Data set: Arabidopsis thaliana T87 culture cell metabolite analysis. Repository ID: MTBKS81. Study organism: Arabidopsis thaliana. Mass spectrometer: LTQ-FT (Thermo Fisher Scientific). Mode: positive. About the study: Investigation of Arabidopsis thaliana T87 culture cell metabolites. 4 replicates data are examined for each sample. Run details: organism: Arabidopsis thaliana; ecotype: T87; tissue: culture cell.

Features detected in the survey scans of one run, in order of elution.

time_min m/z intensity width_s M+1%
6.77 361.149 1.2e4 8 -
6.80 505.177 3.7e4 12 -
6.83 234.019 4.4e4 9 -
6.83 417.154 3.6e4 7 -
6.83 343.117 2.1e4 14 -
6.84 241.122 1.9e4 7 -
6.86 966.250 4.6e4 4 -
6.86 400.175 3.2e4 5 -
6.86 521.165 3.0e4 7 -
6.86 429.069 2.6e4 5 -
6.87 234.019 4.0e4 6 -
6.87 223.463 2.7e4 7 -
6.89 213.090 4.4e4 7 -
6.89 293.089 4.1e4 4 -
6.89 755.220 3.4e4 7 -
6.89 374.100 1.6e4 6 -
6.90 555.194 4.3e4 8 -
6.90 1260.369 3.3e4 6 -
6.90 1240.446 3.1e4 8 -
6.93 263.016 2.2e4 4 -
6.93 277.604 1.4e4 5 -
6.95 365.106 3.2e4 5 -
6.95 770.155 2.6e4 9 -
6.95 702.245 1.6e4 7 -
6.96 1059.376 3.9e4 8 -
6.96 1401.498 2.7e4 7 -
6.96 1080.307 2.7e4 5 -
6.96 463.142 1.6e4 7 -
6.98 543.121 3.0e4 6 -
6.98 869.275 3.0e4 9 -
6.98 458.074 1.3e4 6 -
7.00 1227.368 4.6e4 6 -
7.00 325.113 4.0e4 9 -
7.00 242.087 3.6e4 10 -
7.00 885.248 2.7e4 7 -
7.00 722.216 2.7e4 6 -
7.00 261.102 1.9e4 7 -
7.00 702.282 1.5e4 9 -
7.01 490.177 2.0e4 6 -
7.01 381.084 1.2e4 9 -
7.03 865.324 3.9e4 5 -
7.04 523.195 8.3e3 6 -
7.06 263.016 4.4e4 9 -
7.06 610.202 3.1e4 5 -
7.06 724.200 2.8e4 7 -
7.06 441.122 2.0e4 5 -
7.06 702.247 1.7e4 8 -
7.06 1044.339 1.2e4 5 -
7.07 360.145 4.3e4 7 -
7.07 365.106 3.3e4 8 -
7.07 1065.312 3.2e4 11 39
7.13 256.080 2.7e4 5 -
7.15 266.232 3.9e4 17 -
7.18 332.058 3.4e4 5 -
7.18 306.582 3.0e4 5 -
7.19 306.578 3.8e4 5 -
7.19 478.141 3.7e4 5 -
7.22 294.260 1.9e4 18 -
7.28 381.074 1.7e4 37 -
7.31 346.047 3.1e4 11 -
7.33 325.103 1.6e4 5 -
7.34 230.990 2.5e4 14 -
7.37 223.462 1.9e4 10 -
7.39 308.101 9.5e3 10 -
7.45 266.232 3.4e4 11 -
7.45 707.223 1.8e4 39 -
7.46 346.047 1.4e4 5 -
7.52 294.265 4.3e4 4 -
7.54 207.159 1.1e4 7 -
7.60 702.267 3.0e4 18 -
7.60 365.100 6.4e3 32 -
7.62 252.216 1.3e4 10 -
7.65 613.160 1.7e4 17 -
7.66 360.145 2.1e4 49 -
7.66 287.162 1.3e4 14 -
7.68 365.106 3.1e4 44 -
7.68 360.154 1.1e4 19 -
7.71 249.207 2.1e4 8 -
7.71 723.196 2.0e4 17 -
7.72 207.159 1.2e4 6 -
7.72 224.185 1.2e4 36 -
7.74 915.213 1.2e4 9 -
7.74 271.188 9.3e3 22 -
7.77 252.217 2.1e4 19 -
7.77 724.200 7.3e3 6 -
7.79 263.016 9.7e3 19 -
7.82 361.154 1.5e4 16 -
7.83 223.461 6.3e3 8 -
7.86 391.284 9.3e3 7 -
7.88 266.232 4.2e4 54 -
7.88 250.209 7.4e3 26 -
7.89 515.093 1.1e4 10 -
7.91 589.071 7.2e3 5 -
7.96 295.267 1.5e4 15 -
7.97 252.216 2.1e4 5 -
7.97 287.162 1.1e4 9 -
7.97 381.084 4.6e3 13 -
8.00 391.285 1.0e4 20 -
8.00 267.235 8.8e3 11 -
8.05 287.162 1.3e4 12 -
8.05 250.209 6.9e3 20 -
8.06 308.091 2.5e4 19 -
8.09 295.267 1.7e4 19 -
8.09 224.185 1.1e4 9 -
8.11 382.083 6.3e3 13 -
8.11 287.158 5.5e3 9 -
8.13 252.217 1.9e4 7 -
8.14 361.154 7.9e3 28 -
8.17 360.145 1.0e4 15 -
8.20 360.154 6.0e3 5 -
8.24 287.162 9.5e3 10 -
8.27 271.188 1.2e4 9 -
8.27 322.295 5.6e3 7 -
8.27 531.065 5.3e3 4 -
8.30 250.209 8.6e3 19 -
8.31 267.236 7.5e3 7 -
8.31 515.093 5.5e3 15 -
8.34 224.186 1.3e4 7 -
8.36 271.188 1.2e4 8 -
8.39 295.267 1.4e4 8 -
8.39 287.162 1.3e4 12 -
8.41 250.209 9.2e3 8 -
8.45 266.232 3.6e4 54 21
8.45 271.187 1.3e4 12 -
8.47 249.206 4.2e4 7 -
8.47 207.160 4.4e3 8 -
8.47 360.154 4.3e3 7 -
8.49 207.159 9.0e3 32 -
8.50 224.185 7.7e3 25 -
8.52 266.233 2.7e4 7 27
8.52 365.105 1.2e4 25 -
8.55 953.421 8.7e3 5 -
8.61 365.106 1.3e4 8 -
8.61 522.203 7.1e3 19 -
8.64 294.266 7.0e3 7 -
8.66 207.159 8.2e3 19 -
8.74 324.207 4.8e3 19 -
8.77 271.188 9.9e3 19 -
8.80 287.162 1.6e4 24 -
8.80 229.143 4.5e3 9 -
8.88 224.185 7.5e3 11 -
8.91 573.099 5.1e3 7 -
8.92 267.236 7.1e3 23 -
8.94 295.267 1.3e4 26 -
8.97 230.990 1.4e4 8 -
8.97 287.162 9.1e3 11 -
8.97 308.087 4.3e3 9 -
8.99 271.188 9.0e3 10 -
8.99 295.268 7.4e3 5 -
9.00 287.162 1.1e4 16 -
9.00 224.185 9.0e3 10 -
9.03 215.016 9.0e3 6 -
9.03 294.267 5.3e3 18 -
9.05 445.000 7.3e3 11 -
9.07 381.080 1.2e4 17 -
9.07 552.178 6.4e3 6 -
9.10 391.285 9.7e3 11 -
9.10 404.028 5.8e3 6 -
9.13 224.185 1.1e4 7 -
9.13 223.462 9.1e3 8 -
9.13 407.033 6.2e3 11 -
9.16 308.091 2.0e4 19 -
9.16 223.460 6.6e3 9 -
9.17 765.125 1.1e4 6 -
9.19 807.036 9.5e3 18 -
9.22 207.159 1.1e4 6 -
9.23 308.021 1.6e4 20 -
9.23 408.046 1.3e4 10 -
9.23 381.080 1.2e4 13 -
9.26 409.020 2.5e4 30 -
9.26 295.267 1.1e4 8 -
9.28 266.232 2.2e4 9 -
9.28 616.039 1.8e4 19 -
9.28 615.020 8.5e3 19 -
9.30 234.060 1.5e4 7 -
9.31 438.981 2.2e4 26 -
9.31 360.150 2.2e4 10 -
9.31 256.042 1.6e4 11 -
9.31 621.053 1.5e4 11 -
9.31 423.023 1.1e4 10 -
9.33 308.091 2.1e4 12 -
9.34 210.059 3.1e4 15 -
9.34 692.076 1.1e4 6 -
9.34 203.521 6.6e3 5 -
9.36 230.991 3.6e4 4 -
9.37 234.060 2.0e4 12 -
9.39 201.043 9.3e3 7 -
9.40 407.049 1.1e4 17 -
9.43 308.091 9.8e3 6 -
9.46 215.016 2.6e4 5 -
9.48 238.092 1.6e4 11 -
9.49 404.035 4.4e4 52 26
9.49 437.973 3.5e4 58 -
9.51 407.037 1.7e4 19 -
9.54 215.016 3.6e4 24 -
9.54 599.059 2.0e4 14 -
9.54 408.047 1.9e4 15 -
9.54 294.264 1.9e4 19 -
9.54 211.508 9.2e3 16 -
9.55 407.037 2.1e4 30 -
9.55 402.081 1.8e4 37 -
9.57 786.144 2.2e4 24 -
9.57 1170.196 2.2e4 12 -
9.59 234.061 3.7e4 15 -
9.62 223.461 2.1e4 10 -
9.62 201.043 7.6e3 6 -
9.63 596.565 1.6e4 12 -
9.65 385.062 2.9e4 37 -
9.65 294.264 2.4e4 11 -
9.65 424.021 1.6e4 61 -
9.66 230.988 2.3e4 37 -
9.66 203.521 9.7e3 16 -
9.69 500.551 2.6e4 8 -
9.69 403.091 2.1e4 6 -
9.69 423.010 1.6e4 12 -
9.71 203.521 1.1e4 23 -
9.72 215.016 3.8e4 16 -
9.72 404.537 1.5e4 8 -
9.74 266.233 1.4e4 7 -
9.75 294.263 2.6e4 9 -
9.75 256.042 1.1e4 8 -
9.75 211.508 6.7e3 10 -
9.81 234.061 1.4e4 21 -
9.83 692.076 2.1e4 7 -
9.83 408.047 1.9e4 20 -
9.83 308.020 1.3e4 12 -
9.86 215.016 3.2e4 8 -
9.86 423.010 2.0e4 14 -
9.87 403.091 1.6e4 13 -
9.87 423.022 1.1e4 12 -
9.89 249.206 4.0e4 20 -
9.91 266.232 2.4e4 6 -
9.92 223.459 1.3e4 10 -
9.95 294.263 2.6e4 11 -
9.97 215.016 2.5e4 29 -
9.97 203.521 1.0e4 12 -
10.00 402.081 1.1e4 8 -
10.01 252.217 1.3e4 10 -
10.07 404.035 1.7e4 8 -
10.09 238.092 1.1e4 11 -
10.16 631.008 3.5e4 35 -
10.18 438.981 1.9e4 15 -
10.20 249.206 4.3e4 14 -
10.20 294.264 4.0e4 19 -
10.24 330.114 2.7e4 4 -
10.24 266.233 2.4e4 10 -
10.26 223.460 2.2e4 6 -
10.32 234.060 2.5e4 10 -
10.33 223.462 1.0e4 7 -
10.35 294.263 2.3e4 12 -
10.35 407.037 2.3e4 26 -
10.35 423.010 1.6e4 8 -
10.36 402.081 1.6e4 29 -
10.38 408.047 1.9e4 16 -
10.38 424.021 1.4e4 14 -
10.39 599.058 1.6e4 28 -
10.44 596.062 4.4e4 23 -
10.44 215.016 4.1e4 14 -
10.44 360.150 1.5e4 9 -
10.50 308.021 1.6e4 19 -
10.50 210.063 1.1e4 9 -
10.50 423.010 1.1e4 11 -
10.51 215.017 2.8e4 6 -
10.51 234.061 1.5e4 16 -
10.51 232.988 9.5e3 9 -
10.51 203.522 8.3e3 7 -
10.55 1170.195 1.5e4 7 -
10.56 230.991 4.0e4 4 -
10.56 621.054 1.7e4 29 -
10.58 408.047 1.3e4 11 -
10.59 438.981 2.5e4 36 -
10.61 786.143 2.4e4 17 -
10.61 424.021 1.5e4 11 -
10.61 500.039 8.8e3 23 -
10.62 256.042 1.1e4 15 -
10.65 294.265 2.4e4 6 -
10.65 808.067 2.1e4 16 -
10.67 500.550 2.1e4 25 -
10.67 252.217 8.5e3 8 -
10.68 423.010 8.9e3 13 -
10.70 437.973 2.9e4 29 -
10.70 616.039 2.2e4 18 -
10.70 807.036 1.1e4 24 -
10.71 404.537 1.6e4 17 -
10.71 404.028 9.0e3 6 -
10.73 215.017 1.2e4 6 -
10.74 429.026 7.4e3 6 -
10.79 252.216 1.1e4 15 -
10.81 308.021 2.1e4 3 -
10.81 295.266 7.8e3 6 -
10.91 266.232 2.6e4 31 -
10.93 271.188 7.5e3 6 -
11.01 808.067 2.1e4 8 -
11.01 789.052 1.1e4 9 -
11.01 615.020 8.7e3 15 -
11.04 215.016 3.9e4 11 -
11.04 596.063 3.8e4 24 51
11.04 807.036 7.6e3 6 -
11.08 692.077 2.3e4 5 -
11.08 308.021 1.4e4 22 -
11.08 256.042 1.2e4 7 -
11.08 407.049 9.8e3 6 -
11.08 203.522 8.8e3 20 -
11.10 407.037 2.0e4 6 -
11.10 230.988 1.8e4 22 -
11.11 385.061 2.6e4 16 -
11.11 250.209 9.9e3 8 -
11.13 437.973 2.8e4 23 -
11.14 210.059 3.4e4 21 -
11.14 423.022 1.1e4 5 -
11.16 234.060 2.9e4 5 -
11.16 408.047 1.8e4 19 -
11.16 402.082 1.3e4 19 -
11.18 238.092 1.5e4 11 -
11.18 256.042 1.3e4 8 -
11.18 210.067 7.4e3 8 -
11.19 234.061 3.0e4 13 -
11.19 211.064 1.9e4 5 -
11.19 423.010 9.8e3 14 -
11.19 203.521 8.2e3 25 -
11.21 215.016 4.2e4 17 -
11.24 786.143 1.9e4 7 -
11.24 407.037 1.9e4 16 -
11.24 438.981 1.8e4 10 -
11.27 1206.081 1.2e4 6 -
11.28 599.058 2.2e4 22 -
11.30 266.232 1.9e4 10 -
11.30 438.981 1.5e4 11 -
11.30 404.537 1.4e4 5 -
11.31 615.020 6.4e3 6 -
11.31 404.029 6.0e3 5 -
11.33 437.973 2.5e4 13 -
11.34 616.039 1.3e4 8 -
11.34 207.159 8.7e3 6 -
11.39 230.990 3.0e4 7 -
11.41 808.066 1.7e4 11 -
11.41 252.217 1.2e4 5 -
11.45 789.052 1.4e4 10 -
11.47 360.150 1.0e4 12 -
11.47 271.187 8.2e3 5 -
11.47 250.209 5.5e3 23 -
11.48 207.159 8.7e3 32 -
11.48 266.226 3.6e3 8 -
11.50 252.216 1.8e4 13 -
11.51 409.020 1.1e4 8 -
11.51 597.026 1.1e4 11 -
11.51 287.162 6.6e3 16 -
11.53 249.206 4.3e4 94 -
11.53 271.188 1.3e4 8 -
11.55 270.097 1.2e4 5 -
11.56 270.098 6.2e3 8 -
11.56 223.460 5.6e3 8 -
11.58 270.097 9.0e3 8 -
11.64 437.974 5.9e3 10 -
11.64 215.016 5.1e3 12 -
11.67 391.284 9.4e3 34 -
11.67 267.235 5.5e3 13 -
11.69 271.188 1.0e4 10 -
11.70 287.162 7.4e3 14 -
11.73 436.343 5.9e3 7 -
11.73 294.266 5.8e3 12 -
11.77 332.130 1.0e4 8 -
11.78 252.217 1.5e4 15 -
11.80 295.267 1.1e4 11 -
11.89 250.209 6.2e3 12 -
11.95 394.607 1.7e4 5 -
11.97 294.265 3.0e4 5 -
11.97 403.097 2.8e4 6 -
11.98 306.580 4.0e4 6 -
11.98 306.578 1.9e4 5 -
11.98 306.582 1.8e4 5 -
11.98 204.386 8.4e3 5 -
12.00 308.081 2.4e4 6 -
12.00 306.576 1.4e4 5 -
12.08 287.162 9.9e3 7 -
12.14 271.188 1.2e4 20 -
12.17 266.233 2.9e4 5 -
12.19 250.209 7.8e3 15 -
12.19 224.185 5.7e3 5 -
12.20 252.217 1.4e4 12 -
12.22 735.021 1.3e4 6 -
12.22 561.004 8.6e3 7 -
12.25 448.146 1.1e4 4 -
12.26 295.267 1.3e4 46 -
12.28 360.150 6.2e3 24 -
12.31 385.129 1.5e4 5 -
12.34 249.206 3.9e4 51 -
12.37 391.285 1.1e4 9 -
12.41 380.301 1.5e4 9 -
12.42 252.217 1.4e4 13 -
12.42 241.154 9.8e3 17 -
12.42 224.185 6.6e3 15 -
12.44 437.134 1.8e4 8 -
12.45 312.130 9.9e3 4 -
12.47 252.217 1.5e4 5 -
12.48 267.236 1.0e4 8 -
12.50 332.130 1.0e4 7 -
12.50 287.162 5.8e3 9 -
12.52 448.145 1.5e4 10 -
12.53 268.104 6.2e3 17 -
